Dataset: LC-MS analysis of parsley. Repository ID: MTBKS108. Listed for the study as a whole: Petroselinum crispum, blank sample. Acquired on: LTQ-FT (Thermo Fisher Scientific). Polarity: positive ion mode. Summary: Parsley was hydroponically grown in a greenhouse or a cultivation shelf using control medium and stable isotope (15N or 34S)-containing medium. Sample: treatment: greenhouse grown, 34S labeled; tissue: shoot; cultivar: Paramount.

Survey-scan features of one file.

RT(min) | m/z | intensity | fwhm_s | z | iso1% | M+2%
14.06 | 442.0166 | 5.8e4 | 11 | - | - | -
14.06 | 484.1028 | 5.5e4 | 8 | - | - | -
14.06 | 384.1860 | 5.5e4 | 6 | - | - | -
14.06 | 546.2022 | 5.4e4 | 6 | - | - | -
14.06 | 574.1546 | 5.4e4 | 8 | - | - | -
14.06 | 300.1651 | 5.2e4 | 8 | - | - | -
14.06 | 400.1808 | 5.0e4 | 6 | - | - | -
14.06 | 426.1966 | 4.7e4 | 4 | - | - | -
14.06 | 444.2069 | 4.4e4 | 6 | - | - | -
14.06 | 409.2759 | 4.4e4 | 10 | - | - | -
14.06 | 390.1391 | 4.3e4 | 8 | - | - | -
14.06 | 368.1549 | 3.5e4 | 10 | - | - | -
14.06 | 632.1766 | 3.5e4 | 8 | - | - | -
14.06 | 425.0919 | 3.2e4 | 13 | - | - | -
14.06 | 286.1491 | 3.1e4 | 9 | - | - | -
14.06 | 381.0453 | 2.9e4 | 28 | - | - | -
14.06 | 722.2702 | 2.9e4 | 8 | - | - | -
14.06 | 381.0544 | 2.8e4 | 12 | - | - | -
14.06 | 356.4676 | 2.5e4 | 15 | - | - | -
14.06 | 356.4716 | 2.4e4 | 13 | - | - | -
14.06 | 358.1493 | 2.3e4 | 10 | - | - | -
14.06 | 446.1501 | 2.2e4 | 15 | - | - | -
14.06 | 391.2837 | 2.1e4 | 54 | - | - | -
14.09 | 526.2017 | 9.9e4 | 17 | - | - | -
14.09 | 356.1912 | 8.0e4 | 10 | - | - | -
14.09 | 613.8944 | 7.8e4 | 13 | - | - | -
14.09 | 480.4459 | 6.5e4 | 17 | - | - | -
14.09 | 552.5087 | 6.1e4 | 13 | - | - | -
14.09 | 310.1493 | 5.6e4 | 9 | - | - | -
14.09 | 335.0736 | 5.4e4 | 15 | - | - | -
14.09 | 305.0267 | 4.7e4 | 12 | - | - | -
14.09 | 789.2871 | 4.3e4 | 22 | - | - | -
14.09 | 738.2039 | 3.3e4 | 8 | - | - | -
14.09 | 252.1073 | 2.9e4 | 15 | - | - | -
14.09 | 613.8815 | 2.7e4 | 11 | - | - | -
14.09 | 256.1288 | 2.4e4 | 8 | - | - | -
14.09 | 229.1542 | 2.2e4 | 8 | - | - | -
14.11 | 316.1600 | 9.2e4 | 12 | - | - | -
14.11 | 581.5815 | 8.2e4 | 11 | - | - | -
14.11 | 650.0034 | 8.0e4 | 31 | - | - | -
14.11 | 526.1938 | 7.1e4 | 11 | - | - | -
14.11 | 339.0919 | 7.0e4 | 15 | - | - | -
14.11 | 356.1546 | 6.7e4 | 13 | - | - | -
14.11 | 480.4384 | 5.7e4 | 11 | - | - | -
14.11 | 314.1443 | 5.6e4 | 11 | - | - | -
14.11 | 1104.9830 | 5.3e4 | 13 | - | - | -
14.11 | 652.2021 | 5.1e4 | 19 | - | - | -
14.11 | 284.0974 | 4.5e4 | 11 | - | - | -
14.11 | 649.9886 | 3.5e4 | 15 | - | - | -
14.11 | 409.2654 | 3.4e4 | 11 | - | - | -
14.11 | 307.0786 | 3.4e4 | 17 | - | - | -
14.11 | 442.0060 | 3.3e4 | 9 | - | - | -
14.11 | 581.5707 | 3.1e4 | 13 | - | - | -
14.11 | 502.2736 | 2.9e4 | 9 | - | - | -
14.11 | 552.4958 | 2.2e4 | 15 | - | - | -
14.14 | 337.0892 | 7.4e4 | 9 | - | - | -
14.14 | 275.0525 | 2.4e4 | 9 | - | - | -
14.18 | 183.0859 | 7.8e4 | 39 | - | - | -
14.24 | 247.0213 | 2.8e4 | 13 | - | - | -
14.24 | 1381.2193 | 2.6e4 | 41 | - | - | -
14.24 | 552.5146 | 2.5e4 | 9 | - | - | -
14.33 | 237.0604 | 8.1e4 | 9 | 1 | 13 | -
14.43 | 222.0606 | 1.2e5 | 10 | - | - | -
14.46 | 581.5836 | 3.3e4 | 16 | - | - | -
14.46 | 526.1960 | 3.0e4 | 22 | - | - | -
14.46 | 650.0023 | 3.0e4 | 20 | - | - | -
14.46 | 613.8947 | 2.5e4 | 30 | - | - | -
14.46 | 480.4402 | 2.4e4 | 12 | - | - | -
14.49 | 322.1130 | 5.2e4 | 21 | 1 | 15 | -
14.56 | 447.0166 | 7.2e4 | 18 | 1 | 15 | -
14.59 | 650.0299 | 2.1e4 | 10 | - | - | -
14.73 | 237.0605 | 5.4e4 | 10 | - | - | -
14.92 | 263.0161 | 3.0e4 | 26 | - | - | -
14.96 | 494.1697 | 2.8e4 | 16 | - | - | -
15.03 | 702.2652 | 4.5e4 | 73 | - | - | -
15.03 | 723.1944 | 4.1e4 | 41 | - | - | -
15.03 | 581.6092 | 2.8e4 | 14 | - | - | -
15.03 | 526.2193 | 2.6e4 | 20 | - | - | -
15.03 | 242.0869 | 2.1e4 | 18 | - | - | -
15.16 | 526.1814 | 2.5e4 | 17 | - | - | -
15.16 | 581.5750 | 2.4e4 | 31 | - | - | -
15.16 | 649.9933 | 2.2e4 | 33 | - | - | -
15.23 | 581.5848 | 2.4e4 | 29 | - | - | -
15.23 | 526.1977 | 2.2e4 | 33 | - | - | -
15.23 | 650.0044 | 2.1e4 | 29 | - | - | -
15.30 | 210.0604 | 4.5e4 | 21 | - | - | -
15.30 | 361.1530 | 3.7e4 | 108 | - | - | -
15.30 | 210.0598 | 2.4e4 | 17 | - | - | -
15.37 | 230.9887 | 3.0e4 | 13 | 1 | 14 | -
15.41 | 183.0861 | 3.9e4 | 27 | 1 | 11 | -
15.41 | 589.0690 | 3.4e4 | 55 | 1 | 24 | -
15.41 | 526.1901 | 2.1e4 | 12 | - | - | -
15.44 | 573.1058 | 3.5e4 | 51 | - | - | -
15.47 | 210.0607 | 7.6e4 | 6 | 1 | 7 | -
15.51 | 552.1764 | 4.0e4 | 49 | - | - | -
15.58 | 230.9899 | 7.0e4 | 37 | - | - | -
15.61 | 210.0607 | 7.8e4 | 24 | 1 | 8 | -
15.61 | 581.6054 | 2.2e4 | 25 | - | - | -
15.61 | 526.2176 | 2.1e4 | 8 | - | - | -
15.61 | 438.9800 | 2.1e4 | 41 | 1 | 19 | -
